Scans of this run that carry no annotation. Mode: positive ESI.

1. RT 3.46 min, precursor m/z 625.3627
# mz  INTENSITY
593.3325  100
468.2508  97
625.3552  78
344.1689  41
622.0296  32
337.1018  23
623.3303  22
594.3368  21
254.1395  20
285.1513  18

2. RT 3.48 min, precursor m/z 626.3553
# mz  INTENSITY
626.3481  100
468.2497  94
344.1700  52
593.3325  52
469.2538  34
343.1691  26
624.3729  22
345.1816  22
177.1145  20
595.3371  20

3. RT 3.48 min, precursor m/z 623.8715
# mz  INTENSITY
468.2508  100
344.1726  96
593.3350  92
594.3373  65
622.0247  56
337.0967  33
343.1679  29
345.1726  28
301.1529  25
209.1182  23

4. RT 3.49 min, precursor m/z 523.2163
# mz  INTENSITY
523.2129  100
337.1056  20
521.2360  14
105.0320  12
520.2628  11
175.0973  9
123.1183  9
294.1483  9
344.2449  7
395.1402  7

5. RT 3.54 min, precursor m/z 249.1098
# mz  INTENSITY
249.1074  100
183.1571  3
215.0222  3
226.9553  3
189.0917  2
195.0409  2
163.0682  2
136.9358  2
106.0750  2
194.1090  2

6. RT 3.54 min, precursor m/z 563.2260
# mz  INTENSITY
337.1077  100
249.1093  28
561.3316  11
335.1864  11
337.0377  10
338.1117  10
249.0764  8
560.2241  6
403.2505  6
473.7162  6

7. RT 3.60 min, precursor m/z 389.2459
# mz  INTENSITY
389.2489  100
387.2357  21
217.0781  13
387.1663  8
164.0097  7
215.1757  7
139.0710  6
155.1022  6
180.1900  5
370.1432  5

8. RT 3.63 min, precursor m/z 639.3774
# mz  INTENSITY
593.3297  100
468.2517  59
639.3821  56
469.2569  43
344.1705  40
337.0994  34
594.3445  30
323.1921  29
343.1747  27
211.1276  17

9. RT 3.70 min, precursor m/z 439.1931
# mz  INTENSITY
439.1939  100
437.2186  11
423.2349  10
97.1068  9
149.0567  8
151.0821  7
171.0981  7
337.0983  7
293.0743  7
399.1303  7

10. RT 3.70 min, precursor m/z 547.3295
# mz  INTENSITY
337.1030  100
547.3265  45
338.1093  19
298.1635  15
545.3294  15
233.0785  12
272.1541  12
545.2587  11
297.1640  10
423.2419  7

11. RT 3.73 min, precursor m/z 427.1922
# mz  INTENSITY
427.1900  100
425.2130  55
183.0990  10
424.1987  9
135.0835  9
301.1883  8
317.2245  7
133.0983  7
147.0401  7
253.1335  7

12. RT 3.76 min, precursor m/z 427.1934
# mz  INTENSITY
427.1958  100
425.2145  74
425.1606  9
294.1175  7
86.0454  6
207.1299  6
229.1277  6
365.2976  5
287.1948  4
183.1126  4

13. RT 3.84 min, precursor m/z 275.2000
# mz  INTENSITY
275.1985  100
239.1840  15
207.0212  14
250.1461  14
198.0499  13
126.0927  12
257.2007  11
119.0839  10
246.0842  10
201.0354  10

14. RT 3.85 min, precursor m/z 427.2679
# mz  INTENSITY
427.2658  100
425.2129  9
391.2465  7
288.0602  7
130.0896  6
413.1613  6
425.1305  6
230.0493  6
359.2611  6
373.2345  6

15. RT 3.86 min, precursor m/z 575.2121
# mz  INTENSITY
337.1048  100
261.1103  34
338.1093  15
262.1143  5
365.1385  3
337.0635  3
335.1864  2
339.1043  2

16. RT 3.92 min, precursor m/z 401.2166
# mz  INTENSITY
401.2135  100
175.0964  16
213.1036  15
399.0773  15
189.1102  13
227.1283  11
399.1911  11
157.0839  11
125.0884  10
295.1952  10

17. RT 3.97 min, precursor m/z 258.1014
# mz  INTENSITY
258.1020  100
215.0215  79
197.0111  71
105.0332  41
197.0812  34
164.0815  31
179.0013  29
163.0733  24
206.0895  17
209.0628  13

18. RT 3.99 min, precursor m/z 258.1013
# mz  INTENSITY
258.1006  100
163.0750  47
215.0205  45
164.0780  34
197.0138  31
105.0330  25
179.0021  15
209.0684  10
206.0866  10
165.0829  9

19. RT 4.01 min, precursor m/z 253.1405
# mz  INTENSITY
253.1422  100
105.0342  11
163.0778  8
209.0664  5
191.0577  4
240.1255  4
193.1010  4
197.0032  4
188.0704  3
212.1337  3

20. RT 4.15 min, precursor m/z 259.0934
# mz  INTENSITY
259.0956  100
237.1093  4
130.0245  3
238.0926  2
131.0007  2
185.0599  2
237.1367  2
144.0414  2
188.0686  2
121.1042  2

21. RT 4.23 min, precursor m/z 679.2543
# mz  INTENSITY
365.1351  100
337.1043  69
366.1393  25
338.1053  18
365.0984  6
363.1765  5
367.1476  4
677.3641  4
303.1285  3
337.0456  3

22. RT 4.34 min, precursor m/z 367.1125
# mz  INTENSITY
365.1355  100
365.2245  11
365.0653  5
263.1146  3
295.1629  3
154.9398  3
208.1312  3
289.0321  2
320.9604  2
101.0220  2

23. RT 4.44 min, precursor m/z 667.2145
# mz  INTENSITY
353.1003  100
337.1034  62
354.1028  15
338.1104  13
337.1978  5
353.2292  4
353.1848  3
126.0529  3
665.3210  3
532.1750  2

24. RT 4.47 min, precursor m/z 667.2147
# mz  INTENSITY
353.0994  100
337.1047  40
354.1026  17
338.1072  14
665.4185  3

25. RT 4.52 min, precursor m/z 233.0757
# mz  INTENSITY
215.0214  100
209.0914  65
141.1307  49
156.0905  49
222.1248  46
210.1345  44
196.0311  38
197.0129  38
97.0206  36
101.0574  36

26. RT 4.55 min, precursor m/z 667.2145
# mz  INTENSITY
337.1035  100
353.1000  80
338.1065  23
354.1023  12
335.2162  6
335.1820  4
609.2474  4
337.1960  3
335.1539  3
353.0259  2

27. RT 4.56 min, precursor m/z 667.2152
# mz  INTENSITY
337.1052  100
353.1022  88
338.1050  19
354.0999  18
335.1833  10
227.1371  6
549.2296  6
609.2466  4
353.1949  4
521.2991  4

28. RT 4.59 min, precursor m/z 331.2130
# mz  INTENSITY
149.0589  100
150.0640  14
189.1091  14
119.0845  8
165.0536  8
95.0893  6
199.1402  6
139.1130  6
171.1026  6
81.0699  6

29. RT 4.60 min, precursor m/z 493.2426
# mz  INTENSITY
493.2399  100
491.2484  8
285.1163  6
121.0987  4
472.3344  4
163.1123  3
490.2361  3
257.1676  3
386.2352  3
439.1970  3

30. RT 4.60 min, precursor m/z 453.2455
# mz  INTENSITY
453.2456  100
415.2975  11
451.2688  10
414.2994  9
433.3145  7
163.1126  6
451.0511  6
227.1300  6
215.1779  4
331.1472  4

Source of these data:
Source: Homo sapiens
MS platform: maXis
Material: feces
Data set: Danone fermentation study
MassIVE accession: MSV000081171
